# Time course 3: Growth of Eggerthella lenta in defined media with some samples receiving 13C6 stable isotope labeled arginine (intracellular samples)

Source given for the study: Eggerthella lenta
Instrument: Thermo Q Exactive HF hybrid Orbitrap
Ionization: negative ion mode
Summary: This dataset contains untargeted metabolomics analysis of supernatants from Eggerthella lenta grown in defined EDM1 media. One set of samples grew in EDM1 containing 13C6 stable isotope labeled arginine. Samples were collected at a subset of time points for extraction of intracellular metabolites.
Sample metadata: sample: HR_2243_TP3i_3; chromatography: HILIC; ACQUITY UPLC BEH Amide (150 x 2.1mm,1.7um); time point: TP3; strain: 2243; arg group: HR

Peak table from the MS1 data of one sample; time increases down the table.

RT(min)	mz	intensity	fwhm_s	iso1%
8.21	147.0299	1.1e5	5	-
8.21	68.9958	1.0e5	11	-
8.21	237.1093	7.9e4	2	-
8.21	256.9847	7.4e4	5	-
8.21	149.0454	6.9e4	5	-
8.21	203.9367	6.5e4	6	-
8.21	478.0744	5.7e4	5	-
8.21	395.0664	5.6e4	7	-
8.21	142.9440	5.3e4	8	-
8.21	291.9363	4.6e4	4	-
8.21	118.4126	4.0e4	3	-
8.21	304.0529	3.9e4	5	-
8.21	117.6907	3.8e4	4	-
8.21	285.9375	3.8e4	4	-
8.21	431.0611	3.7e4	4	-
8.21	216.0280	3.4e4	5	-
8.21	341.0301	3.4e4	5	-
8.21	156.9759	3.1e4	4	-
8.21	148.0333	2.8e4	4	-
8.21	218.9761	2.6e4	5	-
8.21	256.0860	2.2e4	6	-
8.21	174.9864	2.1e4	4	-
8.21	290.9371	2.1e4	3	-
8.21	335.0390	2.0e4	4	-
8.21	215.9817	1.9e4	5	-
8.21	192.8903	1.9e4	7	-
8.21	64.7733	1.8e4	5	-
8.21	64.7453	1.8e4	4	-
8.21	343.0528	1.8e4	4	-
8.21	85.9466	1.7e4	5	-
8.21	153.9813	1.6e4	5	-
8.21	103.0402	1.5e4	10	-
8.22	138.9706	1.9e5	3	-
8.22	102.0197	1.3e5	15	-
8.22	186.9340	1.2e5	6	-
8.22	238.0099	8.9e4	5	-
8.22	291.0297	6.8e4	5	-
8.22	178.0066	5.0e4	8	-
8.22	275.0655	5.0e4	5	-
8.22	94.9807	4.9e4	4	-
8.22	322.0131	4.8e4	10	-
8.22	190.8885	4.1e4	10	-
8.22	305.9975	3.5e4	5	-
8.22	198.9792	3.4e4	5	-
8.22	362.8759	3.3e4	8	-
8.22	288.9367	3.2e4	5	-
8.22	329.0034	3.1e4	5	-
8.22	412.0876	3.1e4	4	-
8.22	272.9950	3.0e4	5	-
8.22	137.0834	3.0e4	5	-
8.22	188.8877	2.9e4	10	-
8.22	180.0892	2.8e4	5	-
8.22	546.0622	2.4e4	5	-
8.22	156.9835	2.4e4	5	-
8.22	68.0142	2.2e4	12	-
8.22	293.9387	2.1e4	4	-
8.22	243.9972	2.0e4	5	-
8.22	222.0442	2.0e4	7	-
8.22	212.0198	1.8e4	15	-
8.22	84.0091	1.7e4	5	-
8.22	198.0772	1.7e4	8	-
8.22	113.0245	1.5e4	7	-
8.23	157.9313	8.5e4	5	-
8.23	327.0055	8.2e4	5	-
8.23	257.9689	7.7e4	8	25
8.23	405.0216	7.2e4	7	17
8.23	201.9732	6.7e4	5	22
8.23	189.9404	6.1e4	5	-
8.23	207.9470	5.2e4	8	-
8.23	114.0561	4.0e4	79	-
8.23	100.9261	4.0e4	35	-
8.23	249.9423	3.8e4	8	-
8.23	326.9666	3.3e4	8	-
8.23	100.9158	3.2e4	10	-
8.23	288.9899	2.9e4	4	-
8.23	480.0751	2.6e4	5	-
8.23	267.9529	2.5e4	5	-
8.23	123.0088	2.1e4	63	-
8.23	84.9387	1.9e4	10	-
8.23	371.0921	1.9e4	5	-
8.23	165.0192	1.8e4	5	-
8.23	182.0570	1.7e4	4	-
8.23	394.9927	1.7e4	5	-
8.23	499.0489	1.6e4	5	-
8.23	172.9580	1.5e4	18	-
8.24	248.9219	1.7e5	9	11
8.24	299.9192	8.0e4	24	-
8.24	143.9520	4.6e4	7	-
8.24	390.8707	3.9e4	7	-
8.24	100.9524	3.9e4	13	-
8.24	214.0390	2.1e4	5	-
8.24	243.9237	1.9e4	9	-
8.25	115.8988	3.7e4	4	-
8.25	147.9270	2.0e4	21	-
8.28	75.0088	4.0e4	16	-
8.28	263.9815	3.4e4	9	-
8.28	221.9029	3.0e4	13	-
8.28	285.9634	2.8e4	7	-
8.28	265.9817	1.9e4	9	-
8.29	134.8946	2.0e5	5	-
8.29	159.0775	3.5e4	4	-
8.29	144.9560	2.7e4	21	-
8.29	159.9392	1.8e4	20	-
8.30	331.9690	2.4e4	9	-
8.30	353.9510	1.7e4	9	-
8.31	130.0509	1.3e5	6	-
8.31	273.8912	7.6e4	16	-
8.31	171.9470	3.7e4	50	-
8.31	146.9326	2.1e4	9	-
8.31	237.8713	1.6e4	13	-
8.31	256.8465	1.6e4	18	-
8.32	197.9632	5.5e4	17	-
8.32	115.9436	5.1e4	9	-
8.32	140.9861	3.6e4	24	-
8.32	115.9255	2.5e4	20	-
8.32	240.8710	2.1e4	19	-
8.32	189.9970	1.6e4	12	-
8.32	238.8702	1.6e4	18	-
8.32	147.9630	1.5e4	19	-
8.33	178.1100	2.2e5	4	-
8.33	219.9552	6.0e4	3	-
8.33	246.0975	4.6e4	3	-
8.33	156.9472	3.9e4	3	-
8.33	316.9095	3.3e4	17	-
8.33	146.9981	2.5e4	8	-
8.33	263.0878	2.3e4	3	-
8.33	173.0932	2.2e4	3	-
8.35	101.9338	1.4e5	22	-
8.35	195.9059	4.8e4	19	-
8.35	274.8911	1.7e4	12	-
8.35	234.8724	1.5e4	19	-
8.35	257.8568	1.5e4	17	-
8.36	245.1145	3.5e4	4	-
8.37	404.1051	3.1e4	3	-
8.39	223.9087	6.9e4	19	-
8.39	164.9570	4.1e4	17	-
8.39	387.1148	3.6e4	4	-
8.39	165.8945	3.2e4	19	-
8.39	316.9479	2.1e4	13	-
8.39	196.9029	1.5e4	14	-
8.40	129.9758	1.5e5	11	-
8.40	115.8985	5.2e4	11	-
8.40	248.9605	4.5e4	14	-
8.40	229.9011	3.8e4	15	-
8.40	180.8997	3.7e4	12	-
8.40	135.8948	3.3e4	19	-
8.40	101.9809	1.5e4	18	-
8.40	200.8591	1.5e4	5	-
8.41	177.9032	9.8e4	19	-
8.41	160.9356	5.9e4	21	-
8.41	192.9114	2.1e4	18	-
8.41	221.8426	1.5e4	11	-
8.42	318.1026	1.7e5	3	25
8.42	215.8768	8.8e4	15	-
8.42	255.8224	8.0e4	7	-
8.42	257.8194	7.0e4	7	-
8.42	339.0812	6.2e4	3	-
8.42	214.8799	5.3e4	11	-
8.42	325.0173	4.3e4	4	-
8.42	199.8511	3.9e4	12	-
8.42	315.8335	3.9e4	8	-
8.42	187.8611	3.8e4	8	-
8.42	335.8913	3.5e4	15	-
8.42	317.8306	3.4e4	7	-
8.42	340.0846	3.4e4	2	-
8.42	153.8686	3.0e4	13	-
8.42	265.8511	2.9e4	9	-
8.42	160.8420	2.6e4	13	-
8.42	196.8948	2.4e4	19	-
8.42	189.8581	2.2e4	9	-
8.42	155.8656	2.2e4	11	-
8.42	143.9156	2.0e4	20	-
8.42	100.9529	1.9e4	15	-
8.42	267.8481	1.8e4	9	-
8.42	349.8676	1.7e4	14	-
8.42	252.9036	1.6e4	15	-
8.44	294.8311	2.5e4	11	30
8.44	259.8164	2.3e4	7	-
8.44	162.8390	2.2e4	10	-
8.44	224.9086	2.0e4	14	-
8.45	163.8974	9.6e4	19	-
8.45	194.9244	2.4e4	15	-
8.46	170.8709	2.0e4	8	-
8.47	326.9035	5.2e4	12	-
8.47	115.9241	4.4e4	8	-
8.47	102.9569	4.1e4	13	-
8.47	161.9137	4.0e4	16	-
8.47	184.9159	3.5e4	16	-
8.47	121.9440	2.9e4	15	-
8.47	119.9075	2.5e4	18	-
8.47	115.9263	2.4e4	7	-
8.47	325.8625	2.3e4	13	-
8.47	136.8630	2.2e4	11	-
8.47	144.8927	2.1e4	16	-
8.47	104.9539	1.9e4	4	-
8.47	112.9641	1.7e4	11	-
8.47	197.8900	1.6e4	11	-
8.47	182.8967	1.5e4	10	-
8.49	130.0510	1.4e5	10	-
8.49	102.0197	1.0e5	5	-
